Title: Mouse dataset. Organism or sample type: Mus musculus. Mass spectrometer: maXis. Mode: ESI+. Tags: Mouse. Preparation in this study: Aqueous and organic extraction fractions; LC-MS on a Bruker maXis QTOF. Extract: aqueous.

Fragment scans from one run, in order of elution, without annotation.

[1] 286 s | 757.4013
tall (> 30 %): 146.0588 / 155.0805 / 244.1654 / 289.0854 / 346.1066 / 347.1062 / 460.1939
medium (5–30 %): 120.0785 / 174.0581 / 175.1144 / 240.1318 / 459.1855 / 631.3830 / 757.4014

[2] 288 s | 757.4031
tall (> 30 %): 174.0592 / 289.0845 / 346.1060 / 459.1910 / 478.7755
medium (5–30 %): 129.1039 / 175.1194 / 203.1064 / 286.1380 / 326.1753 / 348.0997 / 470.2753 / 479.2642 / 757.4014

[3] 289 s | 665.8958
tall (> 30 %): 622.0278
medium (5–30 %): 120.0797 / 136.0784 / 175.1198 / 186.0887 / 201.1232 / 215.1377 / 227.1038 / 240.1405 / 242.1535 / 259.1732 / 466.2639 / 588.3212 / 623.0261

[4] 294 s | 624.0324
tall (> 30 %): 622.0290
medium (5–30 %): 540.0048
short (≤ 5 %): 331.9519 / 393.9706 / 413.9745 / 415.9706 / 455.9884 / 475.9952 / 477.9891 / 558.0159 / 624.0312

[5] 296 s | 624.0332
tall (> 30 %): 622.0292
medium (5–30 %): 540.0071
short (≤ 5 %): 393.9706 / 413.9746 / 415.9716 / 455.9839 / 475.9944 / 477.9859 / 541.0085 / 558.0159 / 624.0320

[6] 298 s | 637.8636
tall (> 30 %): 199.1803 / 227.1737 / 326.2408
medium (5–30 %): 120.0811 / 136.0749 / 171.1489 / 175.1205 / 199.1452 / 228.1794 / 229.1228 / 286.1545 / 303.1792 / 327.2463 / 404.2321

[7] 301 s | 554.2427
tall (> 30 %): 554.2459
medium (5–30 %): 120.0751 / 335.1846 / 363.9344 / 442.1964 / 468.7228 / 494.2330 / 500.2042 / 501.8098 / 518.2241 / 519.2266 / 536.2386 / 537.2319 / 538.2292

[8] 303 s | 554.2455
tall (> 30 %): 536.2374 / 554.2461
medium (5–30 %): 177.0078 / 518.2194 / 519.2402 / 537.2379 / 538.2366
short (≤ 5 %): 193.0940 / 243.1346 / 379.9194 / 386.9458 / 398.0329 / 413.0966 / 500.2198

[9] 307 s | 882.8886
tall (> 30 %): 158.0437 / 173.1272 / 388.0978 / 473.1831 / 501.1791 / 572.2159 / 643.2537 / 644.2456 / 811.3333
medium (5–30 %): 201.1134 / 273.0656 / 432.2088 / 474.1834 / 756.3477

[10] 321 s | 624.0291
tall (> 30 %): 622.0291
medium (5–30 %): 540.0046
short (≤ 5 %): 331.9505 / 393.9715 / 415.9712 / 455.9833 / 475.9924 / 477.9864 / 541.0076 / 558.0134 / 624.0330

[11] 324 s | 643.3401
tall (> 30 %): 110.0691 / 129.0986 / 169.0990 / 191.1245 / 230.9379 / 316.1582 / 342.1857 / 363.1110 / 366.1398 / 542.2572 / 543.2598 / 554.2913 / 587.2286 / 615.7712

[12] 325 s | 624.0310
tall (> 30 %): 622.0286
medium (5–30 %): 540.0044 / 558.0148
short (≤ 5 %): 331.9517 / 393.9679 / 413.9760 / 455.9859 / 475.9916 / 477.9859 / 541.0073 / 624.0358

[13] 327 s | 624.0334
tall (> 30 %): 622.0292
medium (5–30 %): 540.0054
short (≤ 5 %): 393.9701 / 413.9770 / 455.9873 / 475.9927 / 477.9861 / 558.0146 / 624.0341

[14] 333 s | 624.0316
tall (> 30 %): 622.0286
medium (5–30 %): 540.0038
short (≤ 5 %): 331.9526 / 393.9701 / 413.9762 / 415.9727 / 455.9887 / 475.9923 / 477.9887 / 558.0134 / 624.0318

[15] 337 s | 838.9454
tall (> 30 %): 143.0829 / 200.1019 / 271.1755 / 368.1937 / 431.2145 / 632.3699 / 633.3701
medium (5–30 %): 187.1080 / 245.1274 / 299.1677 / 366.2244 / 369.1917 / 387.2287 / 415.2357

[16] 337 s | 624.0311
tall (> 30 %): 622.0290
medium (5–30 %): 477.9888 / 540.0069 / 558.0167
short (≤ 5 %): 331.9525 / 393.9695 / 415.9711 / 455.9876 / 457.9790 / 475.9948 / 541.0081 / 624.0264

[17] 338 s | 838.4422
tall (> 30 %): 200.1030 / 614.3166 / 632.3768
medium (5–30 %): 129.1015 / 169.1326 / 244.1269 / 268.1615 / 271.1787 / 299.1709 / 306.1534 / 358.2043 / 431.1984 / 633.3747 / 838.4522

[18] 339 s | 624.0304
tall (> 30 %): 622.0295
medium (5–30 %): 477.9895 / 540.0032
short (≤ 5 %): 393.9692 / 415.9714 / 475.9915 / 541.0082 / 558.0151 / 624.0355

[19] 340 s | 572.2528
tall (> 30 %): 554.2452 / 572.2526
medium (5–30 %): 159.0833 / 271.1718 / 300.1824 / 337.2207 / 358.1711 / 444.6857 / 474.4836 / 480.2530 / 518.7083 / 528.5590 / 556.7350 / 564.8745

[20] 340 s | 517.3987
tall (> 30 %): 448.3418 / 517.3962
medium (5–30 %): 126.0203 / 208.0649 / 227.1433 / 243.1721 / 319.2410 / 337.2518 / 338.2517 / 412.3135 / 430.3304 / 431.3325 / 449.3422 / 462.2650

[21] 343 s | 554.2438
tall (> 30 %): 554.2452
medium (5–30 %): 536.2314 / 537.2342 / 551.4028
short (≤ 5 %): 337.2504 / 500.2076 / 502.2094 / 507.1542 / 516.3865 / 518.2303 / 533.3988 / 538.2391 / 539.2401 / 552.4176

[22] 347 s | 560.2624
tall (> 30 %): 560.2584
medium (5–30 %): 203.9737 / 275.2049 / 337.2487 / 367.1613 / 460.1152 / 465.4842 / 488.2121 / 488.6871 / 506.2267 / 522.2282 / 524.2286 / 558.2563 / 558.4023

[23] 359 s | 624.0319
tall (> 30 %): 622.0291
medium (5–30 %): 540.0040 / 558.0142
short (≤ 5 %): 331.9533 / 393.9713 / 413.9748 / 455.9861 / 475.9940 / 477.9894 / 541.0083 / 624.0329

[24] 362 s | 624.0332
tall (> 30 %): 622.0288
medium (5–30 %): 477.9904 / 540.0079
short (≤ 5 %): 331.9554 / 393.9716 / 413.9740 / 415.9699 / 455.9863 / 475.9951 / 558.0131 / 624.0303

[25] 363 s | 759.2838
tall (> 30 %): 583.2539 / 584.2580
medium (5–30 %): 129.0986 / 136.0794 / 175.0355 / 271.1129 / 297.1237 / 412.6538 / 432.1016 / 585.2649 / 643.6725 / 740.0513 / 741.2652 / 742.2639

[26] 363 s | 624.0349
tall (> 30 %): 622.0287
medium (5–30 %): 540.0046
short (≤ 5 %): 393.9695 / 413.9774 / 415.9714 / 455.9873 / 475.9931 / 477.9890 / 558.0140 / 624.0288

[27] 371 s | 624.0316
tall (> 30 %): 622.0287
medium (5–30 %): 477.9909 / 540.0063
short (≤ 5 %): 393.9699 / 413.9749 / 415.9735 / 455.9835 / 475.9940 / 558.0136 / 624.0353

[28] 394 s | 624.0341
tall (> 30 %): 622.0302
medium (5–30 %): 540.0067 / 558.0165
short (≤ 5 %): 289.9420 / 331.9550 / 393.9729 / 413.9763 / 415.9732 / 455.9855 / 475.9954 / 477.9904 / 541.0055 / 624.0328

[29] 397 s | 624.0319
tall (> 30 %): 622.0300
medium (5–30 %): 477.9877 / 540.0059
short (≤ 5 %): 393.9706 / 413.9786 / 415.9709 / 455.9874 / 475.9913 / 541.0151 / 558.0151 / 624.0312

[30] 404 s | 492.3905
tall (> 30 %): 233.1941 / 394.3100 / 411.3366 / 438.3617 / 438.8610 / 439.3541 / 447.3644 / 447.8667 / 465.3834
medium (5–30 %): 286.2125 / 351.2895 / 412.3295 / 466.3859 / 483.3935

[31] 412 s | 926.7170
tall (> 30 %): 926.7141
medium (5–30 %): 115.0017 / 129.1032 / 183.1263 / 187.0959 / 188.0772 / 214.1571 / 306.1707 / 355.2568 / 474.8484 / 561.6818 / 583.2808 / 675.8660 / 686.3318

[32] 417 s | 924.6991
tall (> 30 %): 924.6987
medium (5–30 %): 129.1026 / 405.3532 / 423.3621 / 493.2333 / 623.0324 / 683.1391 / 731.0640 / 731.7368 / 835.7068 / 885.4649 / 906.6874 / 915.9474 / 922.0012

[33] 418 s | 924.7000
tall (> 30 %): 924.6935
medium (5–30 %): 129.1043 / 159.0914 / 217.1322 / 242.1515 / 296.1515 / 423.3587 / 544.0681 / 614.3577 / 632.0366 / 690.0595 / 716.5380 / 861.5000 / 922.0071

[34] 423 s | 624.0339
tall (> 30 %): 622.0291
medium (5–30 %): 477.9879 / 540.0068
short (≤ 5 %): 289.9396 / 331.9548 / 393.9719 / 413.9774 / 455.9864 / 475.9946 / 541.0095 / 558.0161 / 624.0309

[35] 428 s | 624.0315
tall (> 30 %): 622.0292
medium (5–30 %): 477.9906 / 540.0049 / 558.0148
short (≤ 5 %): 331.9514 / 393.9698 / 413.9739 / 415.9733 / 455.9868 / 475.9908 / 541.0061 / 624.0301

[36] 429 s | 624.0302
tall (> 30 %): 622.0288
medium (5–30 %): 540.0051
short (≤ 5 %): 393.9716 / 413.9779 / 455.9864 / 475.9916 / 477.9880 / 541.0040 / 558.0125 / 624.0361

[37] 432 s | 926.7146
tall (> 30 %): 926.7175
medium (5–30 %): 129.0996
short (≤ 5 %): 120.0801 / 129.0738 / 274.1165 / 554.8176 / 591.7760 / 612.8267 / 622.0233 / 647.8707 / 715.8300 / 738.7853 / 750.7560 / 924.7006

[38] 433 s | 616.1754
tall (> 30 %): 557.1583 / 616.1749
medium (5–30 %): 299.1374 / 558.1629 / 614.1823
short (≤ 5 %): 171.1134 / 220.0779 / 221.9974 / 342.1472 / 411.7974 / 420.8815 / 430.1967 / 528.3581 / 559.1393

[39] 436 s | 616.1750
tall (> 30 %): 557.1636 / 616.1757
medium (5–30 %): 558.1605 / 614.1825
short (≤ 5 %): 284.1713 / 299.1431 / 319.1876 / 334.1251 / 397.1403 / 498.1448 / 503.2420 / 536.7858 / 555.1593 / 559.1674

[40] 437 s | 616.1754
tall (> 30 %): 557.1622 / 616.1752
medium (5–30 %): 498.1471 / 558.1627 / 614.1770
short (≤ 5 %): 172.1198 / 412.8661 / 476.0983 / 501.8234 / 538.1470 / 544.1529 / 555.1635 / 559.1555 / 604.9201

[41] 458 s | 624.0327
tall (> 30 %): 622.0291
medium (5–30 %): 540.0052 / 558.0141
short (≤ 5 %): 329.9597 / 393.9712 / 413.9775 / 455.9846 / 475.9921 / 477.9882 / 541.0051 / 624.0308

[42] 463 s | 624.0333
tall (> 30 %): 622.0288
medium (5–30 %): 477.9872 / 540.0019 / 558.0132
short (≤ 5 %): 351.9630 / 393.9705 / 413.9768 / 455.9870 / 475.9911 / 624.0328

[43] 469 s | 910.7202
tall (> 30 %): 910.7231
medium (5–30 %): 129.1026 / 159.0945 / 181.0556 / 216.1099 / 229.1193 / 231.1094 / 318.1431 / 468.2663 / 503.8449 / 528.9435 / 545.2385 / 752.9221 / 783.4744

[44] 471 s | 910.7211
tall (> 30 %): 910.7193
medium (5–30 %): 129.0996 / 155.1171 / 186.0813 / 201.1221 / 351.8638 / 437.1875 / 484.5687 / 517.4219 / 544.7797 / 727.7744 / 728.6065 / 755.9831 / 770.4211

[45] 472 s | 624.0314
tall (> 30 %): 622.0281
medium (5–30 %): 477.9910 / 540.0062
short (≤ 5 %): 351.9575 / 393.9672 / 413.9759 / 415.9731 / 455.9878 / 475.9927 / 558.0169 / 624.0313

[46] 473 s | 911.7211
tall (> 30 %): 911.7261
medium (5–30 %): 120.0796 / 240.0943 / 268.1618 / 284.0941 / 292.1237 / 432.1926 / 437.1952 / 629.5721 / 707.4040 / 747.3892 / 815.7538 / 823.7255 / 865.4708

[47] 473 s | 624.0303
tall (> 30 %): 622.0292
medium (5–30 %): 477.9884 / 540.0063
short (≤ 5 %): 393.9705 / 413.9774 / 415.9744 / 455.9885 / 475.9926 / 558.0146 / 624.0353

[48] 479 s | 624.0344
tall (> 30 %): 622.0292
medium (5–30 %): 477.9885 / 540.0071 / 558.0167
short (≤ 5 %): 331.9512 / 393.9721 / 413.9787 / 415.9762 / 455.9850 / 624.0372

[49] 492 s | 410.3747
tall (> 30 %): 376.3171
medium (5–30 %): 91.0527 / 252.2337 / 292.2562 / 293.3596 / 321.3047 / 326.8202 / 333.3080 / 337.9775 / 338.3463 / 341.2296 / 348.3333 / 377.3229 / 410.3721

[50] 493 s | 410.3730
tall (> 30 %): 338.3365 / 376.3239 / 410.3760
medium (5–30 %): 123.1148 / 161.1331 / 292.2619 / 303.3014 / 333.3105 / 341.2308 / 350.3405 / 351.3446 / 367.3662 / 377.3204 / 394.3417

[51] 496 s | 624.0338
tall (> 30 %): 622.0294
medium (5–30 %): 540.0039
short (≤ 5 %): 331.9515 / 351.9604 / 393.9727 / 413.9782 / 415.9706 / 475.9943 / 477.9891 / 541.0057 / 558.0172 / 624.0333

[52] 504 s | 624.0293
tall (> 30 %): 622.0291
medium (5–30 %): 393.9695 / 477.9876 / 540.0051 / 558.0120
short (≤ 5 %): 289.9423 / 413.9761 / 455.9861 / 457.9850 / 475.9961 / 541.0068 / 624.0356

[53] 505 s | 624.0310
tall (> 30 %): 622.0292
medium (5–30 %): 477.9865 / 540.0067 / 558.0161
short (≤ 5 %): 269.9362 / 351.9625 / 393.9689 / 455.9858 / 475.9923 / 541.0090 / 624.0304

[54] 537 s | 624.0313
tall (> 30 %): 622.0289
medium (5–30 %): 477.9888 / 540.0063
short (≤ 5 %): 393.9681 / 413.9781 / 415.9690 / 455.9861 / 457.9815 / 475.9941 / 541.0090 / 558.0123 / 624.0324

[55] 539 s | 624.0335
tall (> 30 %): 622.0285
medium (5–30 %): 540.0057
short (≤ 5 %): 393.9710 / 413.9745 / 415.9707 / 455.9846 / 475.9912 / 477.9897 / 558.0151 / 624.0325

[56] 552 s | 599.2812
tall (> 30 %): 313.1527 / 314.1541 / 341.3036
medium (5–30 %): 98.9833 / 135.1330 / 155.0110 / 184.0685 / 241.1254 / 261.0320 / 271.1442 / 337.2647 / 342.3051 / 451.1725 / 459.2658

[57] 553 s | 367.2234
tall (> 30 %): 119.0852 / 127.0019 / 131.0871 / 172.9825 / 187.1421 / 199.9968 / 213.1476 / 219.1693 / 228.0285 / 247.0831 / 248.9040 / 267.9598 / 288.1969 / 347.2721

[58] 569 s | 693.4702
tall (> 30 %): 693.4741
medium (5–30 %): 184.0727 / 221.0474 / 324.8987 / 328.1606 / 339.0400 / 347.0795 / 386.8328 / 469.5078 / 490.8940 / 525.5485 / 540.2731 / 543.3492 / 623.1374

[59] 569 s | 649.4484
tall (> 30 %): 649.4502
medium (5–30 %): 104.1079 / 129.0987 / 173.1318 / 290.1781 / 306.6725 / 326.6805 / 341.2055 / 394.2071 / 422.0787 / 428.9223 / 458.9549 / 483.9429 / 517.0286

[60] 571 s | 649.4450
tall (> 30 %): 649.4451
medium (5–30 %): 228.8858 / 279.1078 / 385.4519 / 407.1696 / 411.5023 / 419.2699 / 443.8803 / 478.8988 / 486.4324 / 506.8065 / 519.0801 / 519.5699 / 592.7636
